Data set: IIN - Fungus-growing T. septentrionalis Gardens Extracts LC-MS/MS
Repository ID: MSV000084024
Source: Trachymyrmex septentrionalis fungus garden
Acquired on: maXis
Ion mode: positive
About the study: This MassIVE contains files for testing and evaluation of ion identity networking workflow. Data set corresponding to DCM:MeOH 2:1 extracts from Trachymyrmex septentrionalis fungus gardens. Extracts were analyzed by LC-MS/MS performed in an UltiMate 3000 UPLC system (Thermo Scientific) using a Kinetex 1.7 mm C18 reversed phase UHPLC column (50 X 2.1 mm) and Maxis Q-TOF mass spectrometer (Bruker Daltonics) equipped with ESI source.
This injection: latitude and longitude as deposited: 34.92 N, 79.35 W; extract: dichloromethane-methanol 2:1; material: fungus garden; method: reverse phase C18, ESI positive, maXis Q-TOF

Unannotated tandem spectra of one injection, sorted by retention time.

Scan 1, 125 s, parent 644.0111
m/z,Height
178.0548,8.2
302.1282,6.2
314.9406,20.2
332.9875,9.1
358.8535,13.7
359.1375,11.0
368.9604,8.4
371.9708,11.3
421.1306,14.1
449.1239,7.0
457.9402,8.6
493.2979,8.9
518.0129,8.4
520.0222,9.6
538.0043,17.3
542.0056,8.6
546.8064,8.6
558.0128,10.5
578.9599,7.4
580.2625,15.6
582.9728,16.8
602.0224,75.3
603.0247,9.3
624.0036,6.2
637.9984,10.6
640.9691,10.5
642.2612,6.2
644.0090,100.0

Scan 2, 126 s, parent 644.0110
m/z,Height
212.8908,9.9
246.9175,11.0
298.9434,13.0
311.2097,9.3
329.8424,6.9
332.0071,15.5
359.1266,7.3
393.9852,13.7
414.1940,6.9
414.9655,9.9
432.1722,10.4
451.7906,7.8
455.9927,19.6
477.9924,12.0
493.8951,10.9
499.9918,12.9
521.6357,13.8
540.0165,17.9
543.0004,7.1
581.6075,9.3
582.0140,7.5
602.0182,38.8
602.0508,29.4
604.0405,10.0
619.9753,12.0
624.0107,13.0
639.9765,19.1
644.0061,100.0

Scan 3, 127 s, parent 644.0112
m/z,Height
201.0866,10.4
202.9830,12.5
232.9292,19.0
269.0954,7.9
288.9237,11.5
292.9310,9.6
329.0000,14.2
398.7940,8.9
403.0104,7.9
438.0143,8.9
476.1437,14.2
493.1656,10.1
498.9195,9.2
518.0053,24.3
528.5496,14.2
546.9083,13.0
581.9938,15.4
601.9775,10.6
602.0203,72.8
603.0438,19.3
610.3110,8.9
618.9590,17.8
619.9771,14.2
623.9927,9.4
637.9775,8.2
639.9254,9.9
641.9882,9.6
644.0097,100.0

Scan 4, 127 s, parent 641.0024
m/z,Height
186.1052,8.1
191.9573,10.4
249.2430,5.6
323.2009,4.4
328.9974,8.4
352.9269,6.3
353.9984,5.6
371.9778,6.1
403.1638,7.3
451.1217,14.0
455.9839,7.0
483.0950,4.4
517.9992,11.5
539.9978,7.1
549.0517,9.4
601.9517,13.9
602.0249,100.0
603.0417,11.9
617.9637,6.1
621.0812,5.8
622.0223,15.9
637.9674,8.1
639.3500,7.6
641.0038,28.0

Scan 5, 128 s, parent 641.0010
m/z,Height
241.1418,7.1
290.9830,8.9
318.0439,10.2
329.1539,11.8
414.0653,8.0
435.8675,6.5
466.2364,7.0
479.9486,11.5
537.9108,6.1
542.0011,5.0
546.1097,6.0
561.9971,3.8
582.0743,3.0
592.8943,5.1
597.9619,5.6
602.0167,100.0
619.9462,5.0
622.0317,6.5
623.2262,7.6
623.9805,3.1
634.3151,7.0
638.2681,10.2
641.0043,21.8

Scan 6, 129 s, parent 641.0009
m/z,Height
213.0773,8.8
270.9753,5.9
356.1028,5.8
394.9427,7.0
426.2571,10.3
457.9827,7.3
460.9830,6.6
490.7358,6.1
495.9341,9.9
498.1497,5.7
499.0468,6.5
503.9737,6.5
539.0051,8.2
545.3082,6.7
563.1531,7.4
582.0246,9.8
584.0532,6.0
602.0260,100.0
602.1376,7.3
603.0369,21.4
603.2239,7.1
604.0320,6.8
622.0223,15.0
623.0360,6.2
624.0071,6.8
625.0045,5.9
630.9869,6.7
640.9956,15.5

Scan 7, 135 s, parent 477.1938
m/z,Height
142.0894,7.2
150.0526,10.6
169.0726,9.5
173.1231,11.3
182.0993,8.8
195.0565,13.8
235.0422,15.6
235.0720,12.1
237.1160,66.6
238.1305,11.6
249.1456,9.2
263.0581,27.1
268.0560,7.7
268.1367,15.8
268.8578,10.5
270.1439,13.4
271.0783,7.6
278.1283,9.9
281.0600,8.8
299.9987,11.3
323.2149,9.9
378.1247,100.0
378.2550,13.8
379.1238,8.5
399.1594,10.7
424.7032,9.1
447.1650,7.3
477.1884,79.3

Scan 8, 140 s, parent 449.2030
m/z,Height
150.0064,10.7
187.1049,12.0
191.0418,14.2
203.0811,14.1
209.1409,10.5
215.0328,12.0
215.1431,13.1
228.0903,13.5
238.1187,23.5
243.9754,13.9
253.0447,13.3
253.0838,31.1
271.0923,19.2
273.1322,14.4
290.1008,11.1
306.0953,12.8
307.1154,10.0
311.9242,12.8
321.2091,12.4
323.1954,13.3
323.2254,20.2
334.9984,9.8
350.0927,35.3
350.1325,100.0
351.1323,10.7
379.2582,10.5
405.1899,11.1
431.1995,9.2

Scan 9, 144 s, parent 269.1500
m/z,Height
111.0510,16.2
122.0568,22.3
136.0395,10.5
138.0538,99.0
139.0366,22.8
139.0589,19.2
139.1139,10.6
150.0591,100.0
151.0596,16.0
162.0808,9.8
166.0518,40.6
166.0971,14.1
171.1263,11.8
173.1348,10.5
177.0651,64.0
178.0524,22.3
195.0768,17.3
196.0593,69.6
197.0461,13.1
197.1255,11.8
206.1194,39.3
221.0561,7.9
233.1249,23.9
234.1127,39.8
251.1462,11.1
253.1241,11.9
262.1080,12.1
269.1520,16.5

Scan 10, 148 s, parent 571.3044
m/z,Height
165.0997,5.3
187.1236,5.7
196.0269,8.4
197.1362,6.3
212.1151,10.2
215.1399,22.4
216.1455,6.1
217.1416,6.9
225.1216,8.9
230.1163,100.0
231.1144,6.9
243.1273,9.0
244.1451,10.8
259.0868,7.0
259.1558,4.8
297.1191,10.0
297.2074,5.3
303.9699,5.5
317.0398,16.7
319.0435,9.6
323.1426,5.3
342.2005,6.1
381.1416,6.9
434.9652,4.7
441.2369,5.5
462.9412,9.9
537.2239,4.8
569.2916,6.0

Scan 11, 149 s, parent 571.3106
m/z,Height
133.0612,12.5
150.1270,6.7
155.0768,7.2
165.0952,7.6
169.1239,9.6
170.1183,10.2
181.0949,11.2
197.1247,8.2
208.0699,7.8
213.0901,14.9
215.1356,63.9
216.1273,9.2
217.1069,8.9
227.0903,12.0
230.1113,100.0
231.1129,17.4
232.1208,8.6
243.1362,30.4
245.0808,7.6
269.1136,6.5
292.9432,6.6
297.0942,7.8
329.9956,8.4
332.2122,6.5
438.2331,8.4
476.0161,7.2
528.6636,7.3
538.2218,7.6

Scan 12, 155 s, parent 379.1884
m/z,Height
102.0517,17.6
110.0210,17.1
120.0672,40.3
130.0490,23.8
133.0521,18.3
157.0595,22.4
157.0981,62.1
171.0755,43.6
176.0748,14.5
177.0535,17.3
185.0928,60.4
197.1294,21.1
198.1190,14.2
199.1053,63.2
207.1076,14.2
216.0967,31.2
217.0828,30.6
217.1237,15.4
227.1063,100.0
234.1100,17.0
235.1477,26.6
241.0110,14.3
241.1210,16.7
246.1299,17.3
282.1429,56.4
324.1567,55.4
327.1604,16.1
340.1922,16.4

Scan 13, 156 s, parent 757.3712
m/z,Height
157.0956,53.6
157.1324,15.0
167.0793,13.4
168.1194,14.7
185.0923,92.3
195.1173,13.3
229.1533,16.1
243.1192,18.8
282.1351,21.9
286.2052,16.6
330.1697,17.2
347.1997,28.0
386.2403,15.2
411.1891,100.0
412.1988,30.6
496.2760,51.9
524.2759,70.9
525.2683,34.5
552.2689,13.3
573.2814,25.9
639.3203,23.4
670.3494,29.5
671.3550,38.3
672.3521,15.9
712.3643,14.4
713.9256,16.9
740.3929,17.3
757.3743,97.0

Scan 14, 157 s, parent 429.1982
m/z,Height
110.0734,9.3
124.0375,20.8
129.0630,7.4
130.0641,7.1
142.0608,7.1
145.0607,10.8
151.0426,7.1
160.0734,6.4
170.0450,20.4
184.0987,5.5
184.1193,5.4
187.0702,17.6
197.1284,100.0
198.1266,20.5
225.1244,30.8
226.1285,8.7
229.0934,7.3
260.0721,7.8
260.1428,9.2
295.0985,7.9
297.0699,8.2
312.1497,5.4
315.2080,5.7
318.1653,6.9
325.1207,5.5
358.1462,7.6
382.1913,6.4
422.2025,5.5

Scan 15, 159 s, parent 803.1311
m/z,Height
126.0547,19.5
127.0360,3.3
138.0546,18.2
144.0663,24.0
167.9229,3.3
168.0614,10.0
186.0755,65.4
187.0789,10.5
204.0872,100.0
205.0882,9.6
244.1231,4.9
331.0977,3.5
366.1427,29.4
382.1277,3.2
407.1762,3.9
408.1814,3.5
408.2197,3.6
446.2862,3.3
475.6507,3.2
509.2443,4.7
519.2141,4.0
563.1998,4.0
580.2653,7.7
581.2726,4.5
644.0134,3.5
767.4146,3.9
770.7498,3.2
801.3837,6.7

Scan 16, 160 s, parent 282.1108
m/z,Height
140.0054,33.5
148.0556,39.1
149.9831,39.1
158.0084,39.1
167.0830,45.5
168.0729,43.4
171.0819,37.8
180.0781,44.2
181.0859,30.1
199.0995,52.3
203.0418,29.6
204.0418,75.1
204.0824,100.0
211.1403,24.9
213.0867,36.9
214.1188,34.8
217.1903,38.6
218.0797,48.1
219.0284,39.1
228.0374,36.9
242.0464,51.5
252.0569,30.5
254.1492,32.6
261.1096,41.6
280.0944,32.6

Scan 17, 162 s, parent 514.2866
m/z,Height
141.0685,13.8
152.0532,10.1
155.0787,79.9
156.0865,10.7
169.1299,30.4
187.0676,36.0
197.1279,57.2
198.1336,9.7
243.1303,22.2
254.1508,24.3
282.1091,11.5
284.1208,100.0
285.1253,19.0
293.8819,10.0
301.0811,13.3
301.1583,14.7
302.1302,13.9
310.1006,9.9
318.1583,11.9
321.0863,14.2
355.1975,15.9
371.1062,10.1
383.1942,13.3
384.1873,10.4
415.2176,82.1
416.2155,19.4
512.2578,10.3
514.2843,46.3

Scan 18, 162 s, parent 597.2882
m/z,Height
114.0671,12.4
136.0798,9.1
172.0271,10.0
181.0851,15.9
183.1484,15.5
205.0921,9.1
209.0887,15.8
218.0276,12.0
221.1270,10.7
228.9655,9.6
229.1000,11.6
229.1534,100.0
230.1614,14.0
241.0820,24.5
258.1008,15.0
258.1182,19.3
285.0942,9.2
295.0586,11.6
299.1452,11.6
337.0562,13.2
352.1328,11.3
369.1429,17.9
370.1400,10.6
388.2237,10.1
396.6752,9.5
403.1500,12.5
466.2049,9.8
472.1692,12.0

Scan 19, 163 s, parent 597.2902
m/z,Height
183.1423,13.9
184.1522,16.7
192.0841,16.1
195.0771,24.2
208.0256,14.1
209.0906,16.5
213.0845,37.9
216.0448,23.2
229.1534,100.0
230.1534,23.2
231.1598,15.5
241.0761,24.8
298.1685,16.1
300.1130,17.9
353.1891,18.1
357.1872,18.8
365.0765,16.5
369.1273,15.5
384.1652,25.0
394.1929,17.5
411.1526,13.9
411.5063,15.7
446.2077,21.6
456.1413,16.5
471.7224,15.5
534.2253,15.9
544.3102,17.7
552.1405,14.9

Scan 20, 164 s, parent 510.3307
m/z,Height
110.0710,8.2
116.0737,10.3
171.1459,20.1
175.1108,8.7
183.0515,10.7
199.1437,29.9
200.1538,13.8
207.0765,10.4
213.0853,9.6
213.1223,100.0
214.1270,13.9
244.1057,8.5
250.1413,7.4
252.0695,7.7
265.1347,10.9
266.1175,7.6
281.1355,8.3
311.0837,9.2
315.1705,7.9
328.9893,9.4
344.1309,10.3
346.1414,7.9
353.1663,7.7
367.1917,10.1
396.2025,8.2
447.1990,8.5
449.2213,8.7
456.0074,10.1

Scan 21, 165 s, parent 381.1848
m/z,Height
96.0792,31.2
127.0871,32.4
164.0711,37.3
209.1665,100.0
221.0794,46.3
228.1590,69.3
238.1199,32.9
249.1079,58.1
264.1218,38.3
271.1381,51.0
272.1385,30.7
273.1358,40.5
277.1305,30.0
285.1165,34.6
309.0748,61.5
314.1362,36.1
326.1603,31.0
327.0867,64.9
335.1723,49.5
340.1544,62.9
340.6547,51.5
354.1329,95.8
355.1387,61.0
358.1592,40.7
372.1109,38.0
372.1484,61.7
373.1389,34.6
381.1844,89.3

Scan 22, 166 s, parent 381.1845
m/z,Height
127.0829,26.2
139.0935,20.2
210.1591,30.1
212.0776,25.4
221.0985,24.5
228.1570,35.2
247.1057,29.8
247.1726,31.1
249.0993,30.8
254.1255,21.4
264.1328,38.7
273.1272,24.5
283.0001,20.8
297.1147,22.2
309.0719,33.9
315.0912,20.4
325.0708,27.8
327.0958,52.6
334.2032,41.5
335.1830,29.4
337.0727,34.2
340.1515,34.9
354.1313,100.0
354.6663,32.1
358.1697,35.6
363.1828,28.8
372.1463,31.3
372.1867,58.1

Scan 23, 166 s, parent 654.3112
m/z,Height
115.0861,11.1
198.1217,8.4
212.1110,8.1
217.1242,7.9
226.1191,77.9
227.1011,9.3
227.1236,11.7
237.0785,7.3
254.1313,7.6
258.0791,7.4
258.1158,22.6
259.0952,22.0
276.1125,11.6
331.9508,7.5
351.1928,14.1
355.1526,11.1
356.1434,39.6
357.1429,9.4
373.1701,100.0
374.1724,23.4
391.9621,8.7
417.1510,8.4
419.6642,10.2
558.6786,8.2
573.2592,8.1
622.0281,11.2
638.2941,8.0
649.3245,7.7

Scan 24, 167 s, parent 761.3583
m/z,Height
140.0701,28.1
157.0970,12.9
247.1803,16.5
253.1038,23.2
291.0684,12.5
297.1574,12.8
340.2148,16.1
346.7487,15.2
351.1927,13.1
358.1685,12.6
367.1463,14.1
413.0556,20.0
419.1322,14.7
420.1917,33.1
436.1555,18.2
441.1689,27.5
491.2206,16.5
515.1420,12.9
524.2958,18.5
579.2511,13.4
600.2594,12.8
602.0270,15.3
622.0278,15.6
655.2419,20.6
689.3072,14.1
743.3611,34.7
759.3806,13.6
761.3541,100.0

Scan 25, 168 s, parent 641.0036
m/z,Height
132.0785,32.5
206.1089,32.8
242.0851,35.5
244.1280,27.7
299.1061,37.6
312.8097,23.2
317.0209,25.6
327.1684,20.5
328.1434,20.5
370.2059,20.5
380.1789,27.1
396.1934,22.9
398.2148,21.4
408.1774,22.6
412.1469,22.9
415.0416,24.4
416.0953,22.9
433.1645,25.6
454.1222,25.0
456.1528,31.3
507.1277,24.4
513.2615,24.7
580.8018,30.4
582.0239,24.7
602.0275,100.0
602.1020,42.2
638.0204,24.1
641.0011,24.1

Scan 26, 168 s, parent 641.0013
m/z,Height
136.0785,13.6
173.0746,13.6
195.0916,21.7
228.1066,16.6
229.1467,13.0
272.8821,12.6
296.1363,14.0
321.0807,19.3
340.1877,12.8
344.2276,13.2
355.9563,14.2
363.1935,13.6
391.1112,13.0
391.2111,13.6
392.7314,21.3
408.2199,17.4
416.2049,15.2
434.6606,15.4
470.1485,14.6
521.1670,20.9
527.2292,17.7
539.9986,16.6
570.2097,13.4
575.3184,16.0
577.2823,13.6
602.0302,100.0
603.0181,32.7
639.3135,13.0

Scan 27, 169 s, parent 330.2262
m/z,Height
105.0577,10.9
115.0341,16.0
116.0705,8.5
116.1059,100.0
123.1154,34.5
128.1062,33.7
131.9980,11.8
142.1195,15.4
144.0956,10.2
153.0391,12.0
156.1183,13.3
165.0515,12.3
166.1194,15.6
171.1149,10.0
173.1301,49.6
185.0962,10.5
187.0900,12.3
209.1171,13.3
239.1516,9.6
244.1242,13.0
245.0349,17.5
246.1431,8.4
246.1680,10.3
282.0997,11.8
286.0925,9.0
303.1141,13.8
315.0887,8.5
330.2310,21.6

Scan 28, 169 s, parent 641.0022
m/z,Height
133.0493,8.9
183.1108,10.9
193.0922,13.7
204.0977,11.6
214.0089,9.6
215.1418,9.2
296.1022,13.0
299.0792,8.2
314.1643,8.2
327.1671,10.7
337.0020,8.0
351.1602,11.1
382.7380,15.1
383.6502,10.2
393.9781,8.1
408.1622,8.6
468.1971,13.9
477.6851,10.7
521.7153,9.0
568.1644,9.1
575.0941,9.8
584.9349,8.1
601.1787,8.2
602.0239,100.0
603.0286,36.0
603.0755,8.0
637.9389,9.0
640.9944,20.4

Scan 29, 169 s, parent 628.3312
m/z,Height
127.0884,13.0
155.0812,15.4
159.0744,17.3
169.0973,10.9
186.1247,43.7
187.1376,8.7
197.1338,16.7
198.1383,8.6
243.1339,25.8
243.2114,9.3
256.1360,14.0
261.1418,11.4
279.1238,9.0
284.1258,57.6
285.1287,10.8
301.1129,8.0
302.1396,10.6
318.1635,10.1
328.1570,8.1
372.1330,10.7
391.0190,8.1
397.2174,14.4
415.2177,100.0
415.2602,8.3
417.1409,10.3
446.2000,8.0
556.2772,8.3
579.1442,9.4

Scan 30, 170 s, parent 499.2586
m/z,Height
110.0601,12.6
126.0518,10.7
141.0564,15.8
187.1085,12.1
199.1154,23.7
209.1679,12.6
211.1062,12.5
217.1170,100.0
237.0658,11.3
247.1028,10.9
266.0969,10.6
275.1892,13.1
286.1668,11.8
293.1207,12.0
313.1445,11.5
314.1689,53.2
315.1710,15.1
346.1515,40.2
347.1532,26.5
350.6757,10.7
363.1763,15.2
391.2150,11.6
446.2112,13.8
453.2244,10.4
474.2063,51.4
476.1949,15.3
479.2918,13.4
480.2003,11.1

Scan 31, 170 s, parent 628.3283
m/z,Height
127.0892,10.8
155.0798,23.3
155.1044,10.2
163.1218,10.7
186.1249,28.0
187.0731,22.1
199.1000,9.2
203.9671,9.4
214.1130,16.0
243.1329,34.5
256.1292,12.8
272.1406,10.7
284.1273,66.9
285.1315,9.9
318.1661,16.5
351.1737,9.1
396.1773,9.2
397.2002,10.8
398.1617,14.3
400.2070,8.5
415.2177,100.0
415.3997,10.8
416.1671,10.8
416.2137,25.5
437.1866,13.1
540.2957,10.4
625.0360,10.3
626.0355,9.7

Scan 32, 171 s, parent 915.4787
m/z,Height
285.0717,22.6
285.1194,4.2
287.0640,6.2
303.0746,16.6
303.1175,8.2
305.0686,4.9
321.0877,21.8
322.0869,6.5
323.0917,11.8
339.0994,13.2
344.0978,4.7
370.0501,4.6
453.2053,4.3
459.2274,13.0
460.2310,6.5
477.2403,22.2
479.2576,5.0
495.2023,50.9
496.2012,13.7
497.1379,5.5
497.1947,22.2
513.2087,100.0
514.2239,28.5
515.2096,27.0
516.2156,8.4
531.2164,5.0
705.9834,13.5
706.3480,4.4

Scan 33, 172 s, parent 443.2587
m/z,Height
102.0503,11.7
120.0661,20.1
127.0287,12.7
129.0653,34.4
130.0475,16.5
141.0612,12.3
153.0463,14.2
168.0769,16.1
169.1318,19.5
183.1502,29.7
197.1294,73.3
201.1271,18.7
219.1339,17.1
222.1230,13.0
225.1203,25.6
226.1259,17.3
229.1546,100.0
230.1570,13.8
233.1188,71.9
251.1359,27.1
265.0467,16.1
271.1431,11.9
273.0967,12.6
273.1657,11.9
279.1656,11.9
308.0696,18.0
309.1399,14.5
337.1041,11.9

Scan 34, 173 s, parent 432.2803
m/z,Height
117.0853,14.8
133.0857,100.0
137.1062,16.7
147.0784,14.3
157.0542,18.2
172.1003,19.3
175.0972,14.1
177.0641,15.8
177.1123,43.8
178.1187,16.1
179.0448,11.4
181.0621,16.4
185.1519,14.0
207.1520,16.7
213.0665,12.4
235.1011,11.5
244.0990,14.6
248.1009,15.6
251.0750,12.4
269.1577,11.7
283.1816,12.5
322.0983,13.3
327.2003,11.9
327.2325,12.4
346.1925,18.9
353.0935,12.2
375.2195,15.4
386.2206,13.5

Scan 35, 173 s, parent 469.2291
m/z,Height
96.0743,8.8
100.1157,7.2
129.0662,8.8
136.0676,7.2
153.1231,8.4
157.0653,7.1
167.0821,13.0
183.1455,12.2
193.0949,9.2
195.0735,15.5
210.1535,8.0
213.0946,7.9
214.9232,7.3
215.2509,7.3
229.1548,100.0
230.1597,15.2
237.1203,9.2
239.1373,7.5
261.0883,8.8
270.0481,6.1
283.1438,6.2
308.1018,7.4
315.1644,11.8
323.1361,8.2
324.0636,6.5
340.1750,10.4
345.1672,7.4
349.8301,9.6

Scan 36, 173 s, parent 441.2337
m/z,Height
102.0540,2.9
112.0730,2.8
117.0907,3.8
126.0928,2.8
132.0995,3.2
140.0700,10.3
150.0557,5.1
167.0821,3.3
169.0960,3.6
183.1535,3.8
185.0874,4.0
195.0768,10.3
197.0986,2.7
197.1297,6.0
200.1430,3.9
218.1219,3.1
227.1104,3.5
229.1539,100.0
230.1536,16.1
264.1335,9.7
266.1061,2.8
279.1366,3.0
292.1287,8.0
296.1876,2.8
312.2232,2.8
330.1946,3.3
438.2396,17.8
439.2420,5.3

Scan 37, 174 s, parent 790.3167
m/z,Height
247.1708,6.0
310.0790,3.1
311.0802,2.9
340.1089,3.1
341.0279,2.9
357.1106,3.9
383.0803,3.0
388.1289,4.4
414.0987,7.0
440.1208,3.2
442.1563,2.9
444.1334,3.8
456.1361,3.0
457.1283,29.3
458.1207,5.6
470.1523,4.8
674.2186,3.2
684.2006,6.9
690.2329,6.1
698.2979,8.0
702.2168,5.9
703.2034,2.9
716.3262,3.8
754.3046,3.6
772.3046,9.8
773.2985,4.4
788.3306,4.2
790.3165,100.0

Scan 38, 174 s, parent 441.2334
m/z,Height
140.0721,13.4
143.9863,7.3
155.0067,5.1
155.0719,5.8
164.1141,6.2
168.0693,5.4
172.0709,5.2
185.0919,10.5
195.9767,5.4
197.1194,6.2
201.0036,5.3
217.0057,7.6
219.0182,5.3
223.1505,5.9
225.0526,5.0
226.0700,6.0
229.1551,100.0
230.1617,12.0
231.1243,5.6
244.1248,5.2
251.0954,7.0
252.1622,5.8
261.1385,5.8
287.9458,5.4
297.1209,6.8
325.1008,5.7
373.9044,5.6
394.0418,8.3

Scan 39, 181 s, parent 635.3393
m/z,Height
98.0640,6.2
171.1108,3.6
183.1414,3.9
199.1151,7.4
209.0868,6.5
217.0918,6.8
217.1176,24.5
218.7912,4.3
240.1449,3.8
248.1090,3.8
294.1826,10.5
296.1591,10.9
303.0813,4.1
314.1725,100.0
314.2131,4.9
315.1685,11.6
332.1814,5.7
391.2391,7.1
392.3175,4.0
412.2474,5.1
418.6549,3.9
419.2292,6.4
427.2555,8.0
444.1550,3.9
553.1618,5.1
555.2354,4.3
599.3217,3.7
617.3202,4.2

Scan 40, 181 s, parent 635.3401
m/z,Height
126.0544,7.2
171.1142,6.6
181.0963,10.2
183.1398,6.5
195.1119,8.8
209.0984,7.3
213.1175,5.2
217.1173,52.4
218.1220,15.8
227.0802,5.6
239.1365,5.4
268.1555,9.8
282.1082,5.6
294.1754,11.3
296.1583,13.4
314.1694,100.0
315.1593,16.1
316.1587,8.0
322.1645,5.4
331.1304,7.3
378.1471,7.5
391.2370,5.8
417.1418,6.3
419.4549,6.8
427.2517,9.9
599.3877,6.6
618.3179,6.1
619.2848,5.6

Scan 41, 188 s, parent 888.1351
m/z,Height
239.1468,4.7
267.1078,39.3
324.1772,5.3
343.1185,5.9
383.2085,5.7
446.2066,6.2
468.1316,7.5
485.9651,4.5
533.9505,6.2
545.8391,4.7
571.5313,5.9
605.1424,4.5
610.0918,4.5
617.1068,5.5
623.0316,5.9
630.1210,5.6
630.2209,5.1
643.8840,5.1
644.0045,100.0
645.0075,14.6
646.0093,6.3
663.2559,4.8
713.9566,5.1
728.7573,6.1
729.2795,5.2
766.2506,4.6
824.3704,4.7
839.2067,5.5

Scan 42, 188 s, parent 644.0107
m/z,Height
134.0452,21.2
186.0179,16.1
187.0693,15.6
192.8467,13.2
197.1305,19.7
209.0979,13.5
215.1322,22.8
219.0813,14.6
227.1155,14.7
256.1223,20.7
261.1652,20.9
297.9695,18.8
306.1301,21.6
323.1294,15.3
341.2221,13.0
355.1400,14.0
431.1616,14.0
435.2462,14.7
455.9861,21.1
458.2550,20.0
492.7233,17.5
584.2791,16.3
602.0195,100.0
604.0475,14.6
617.9746,14.4
639.3211,14.6
639.9604,15.1
641.3542,29.3

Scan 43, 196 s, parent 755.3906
m/z,Height
167.0814,8.5
176.2059,8.0
182.1299,7.8
198.1181,7.7
212.1029,99.3
229.1538,92.4
230.1504,10.7
231.8277,7.9
265.1374,9.6
279.1542,7.6
309.1448,13.3
314.1577,8.1
316.1613,13.3
326.1646,14.4
343.2004,21.0
360.1554,12.7
371.0987,8.0
413.2007,8.7
424.2150,8.1
440.2507,100.0
441.2515,17.8
458.1105,9.8
482.2240,12.9
510.2312,7.6
527.2439,15.5
640.9124,9.0
738.7724,8.0
755.3901,9.5

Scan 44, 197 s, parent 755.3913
m/z,Height
167.0845,22.3
184.1069,11.4
185.1121,8.3
195.0800,21.2
203.0672,17.9
212.1008,100.0
212.1538,11.3
229.1535,73.3
230.1575,11.4
309.1353,11.3
310.1626,8.5
317.1086,7.7
343.1992,23.5
393.4617,8.5
395.1851,7.5
396.1525,9.5
397.1345,12.4
410.2393,8.6
411.4870,7.5
414.1609,7.9
440.2526,35.4
441.2501,16.3
472.2466,9.0
476.1461,7.3
482.2244,13.5
527.2426,8.3
602.0195,11.0
622.0031,15.1

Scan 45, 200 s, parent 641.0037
m/z,Height
159.0924,23.1
195.1167,33.4
205.1447,24.4
214.0711,27.8
217.2392,30.8
245.1747,26.4
262.1195,25.4
263.1326,21.7
311.1019,25.4
335.0790,33.1
341.1784,31.8
349.9709,27.8
368.1907,23.4
411.1535,28.8
413.1589,30.1
453.2636,37.8
497.2909,37.5
505.7707,22.7
517.2266,30.4
517.9995,36.5
519.7396,39.1
520.2396,29.1
521.2324,26.1
534.2097,29.4
596.2468,20.7
600.6483,32.8
602.0366,100.0
603.0548,27.8

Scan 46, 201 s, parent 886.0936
m/z,Height
189.0499,8.2
205.1211,7.4
265.0697,100.0
265.1057,6.8
266.0698,11.3
301.0358,9.6
332.1283,7.4
353.1747,13.9
356.0870,8.2
400.2151,7.7
448.0826,8.7
477.9954,8.5
486.4972,9.2
494.0087,10.3
533.8897,13.0
543.1180,7.1
552.2376,8.2
572.1351,9.4
576.2280,9.1
579.2386,8.6
628.1666,12.8
640.3615,9.2
643.8012,7.8
644.0068,57.4
645.0226,20.0
655.2158,8.4
683.5505,7.0
695.9677,7.6

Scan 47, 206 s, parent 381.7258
m/z,Height
133.0891,47.2
134.0880,42.2
147.0633,48.8
154.0872,42.7
177.1169,50.7
183.0668,47.7
187.1415,43.2
197.1295,34.2
223.9392,37.2
243.1190,31.7
246.9256,35.7
253.1470,36.7
257.1268,31.7
261.9764,39.2
277.0843,41.2
284.0294,50.3
293.1792,43.7
299.9868,32.7
311.1321,56.3
311.1521,41.7
313.2136,32.7
337.1736,53.3
359.1783,100.0
359.6660,32.7
361.0901,28.7

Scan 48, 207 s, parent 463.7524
m/z,Height
97.9041,18.7
98.0604,16.4
143.1100,14.1
175.0812,12.7
181.0957,12.7
209.0933,14.2
213.1143,12.9
217.1165,13.5
221.0380,19.6
227.1071,15.9
235.1435,15.7
245.1140,100.0
245.1467,16.4
294.1908,12.9
310.1595,17.4
317.1292,16.4
342.1781,28.8
343.1851,21.6
355.1645,22.2
376.2347,22.1
381.2690,15.2
413.2705,13.0
441.2419,18.2
442.2020,15.7
442.2523,15.6
449.7394,16.4
455.2830,44.0
456.2668,14.1

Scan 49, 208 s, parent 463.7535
m/z,Height
101.0730,16.7
124.0523,15.9
126.0530,17.0
167.1237,15.4
168.1548,10.6
169.1376,12.4
187.0638,10.3
195.1122,11.6
197.1298,28.6
209.0890,17.1
214.9932,13.5
217.1370,37.3
218.1482,14.7
221.0379,11.6
238.1421,10.0
245.1147,100.0
246.1163,19.7
274.0662,10.9
342.1795,12.4
355.1741,11.9
358.2184,11.7
368.2183,10.9
379.0403,10.5
389.0036,10.3
402.1421,10.1
427.2773,13.6
452.7281,10.4
455.2760,16.2

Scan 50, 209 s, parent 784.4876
m/z,Height
131.0661,15.7
133.0836,100.0
153.0950,12.5
157.0809,14.1
169.1452,12.3
177.1127,54.1
202.0682,14.4
213.1207,12.8
215.1236,13.8
217.1161,12.6
221.1436,23.2
249.0310,12.2
299.1218,12.5
333.1764,14.4
376.1833,32.6
378.9839,13.4
412.2023,15.5
419.8484,12.3
423.1024,17.8
439.1170,13.0
447.7791,13.3
454.0229,16.8
467.7029,18.7
472.8344,13.3
509.2000,19.7
564.1641,12.5
579.0464,13.1
755.2827,13.6

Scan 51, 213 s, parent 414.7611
m/z,Height
127.0802,18.5
130.0635,11.9
184.1091,12.9
192.0601,14.9
193.0819,12.9
195.1060,10.3
205.1356,16.3
225.1002,15.7
232.0957,13.9
233.0784,100.0
234.0960,10.3
247.0842,14.5
253.1957,14.3
266.1306,13.5
274.1449,15.5
285.0748,16.9
289.0919,15.9
293.1954,18.1
296.1602,13.3
314.8813,12.5
317.0533,16.7
328.1472,15.5
337.1657,15.9
338.1164,16.1
343.1590,11.3
357.2248,11.3
374.1370,10.5
391.1832,13.9
